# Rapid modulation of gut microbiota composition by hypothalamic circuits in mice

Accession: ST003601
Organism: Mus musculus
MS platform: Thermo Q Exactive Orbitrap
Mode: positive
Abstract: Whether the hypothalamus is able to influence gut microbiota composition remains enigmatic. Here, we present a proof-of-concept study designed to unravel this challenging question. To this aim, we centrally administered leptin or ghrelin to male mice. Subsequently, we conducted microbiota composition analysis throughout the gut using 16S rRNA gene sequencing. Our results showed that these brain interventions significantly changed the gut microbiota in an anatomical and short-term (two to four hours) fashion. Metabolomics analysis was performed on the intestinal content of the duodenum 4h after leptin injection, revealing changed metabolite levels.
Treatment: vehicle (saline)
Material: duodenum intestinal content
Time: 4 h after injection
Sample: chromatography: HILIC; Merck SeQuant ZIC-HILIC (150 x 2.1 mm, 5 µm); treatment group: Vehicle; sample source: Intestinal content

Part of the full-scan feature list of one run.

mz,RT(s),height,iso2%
86.0236,1019,4.2e4,-
269.0192,1019,3.8e4,-
77.0364,1019,3.8e4,-
147.0845,1022,3.0e5,-
75.0571,1022,2.8e5,-
147.0785,1022,1.8e5,-
173.1285,1022,1.8e5,-
246.1334,1022,1.7e5,-
123.0917,1022,1.4e5,-
137.1072,1022,1.1e5,-
185.1284,1025,1.6e6,-
369.2493,1025,5.8e5,-
363.2233,1025,1.2e5,-
81.0473,1025,7.8e4,-
114.0996,1025,7.7e4,-
246.1810,1028,1.3e6,-
83.0578,1028,4.0e5,-
123.5942,1028,3.2e5,-
205.1546,1028,2.6e5,-
290.1820,1028,1.8e5,-
241.1293,1028,1.6e5,-
112.0502,1028,1.1e5,-
650.3825,1028,1.0e5,-
131.1292,1028,6.2e4,-
268.1629,1028,5.1e4,-
95.0569,1028,3.5e4,-
140.1069,1028,3.4e4,-
137.0458,1032,1.1e6,-
257.1241,1032,6.7e5,-
329.1928,1032,2.5e5,-
193.0972,1032,3.6e4,-
260.1966,1038,4.0e5,-
259.1333,1038,2.7e5,-
187.1441,1038,1.5e5,-
177.0610,1038,9.3e4,-
345.2128,1038,9.3e4,-
137.0458,1041,1.6e6,-
118.0661,1041,1.3e6,-
125.0709,1041,1.3e6,-
111.0441,1041,1.0e6,-
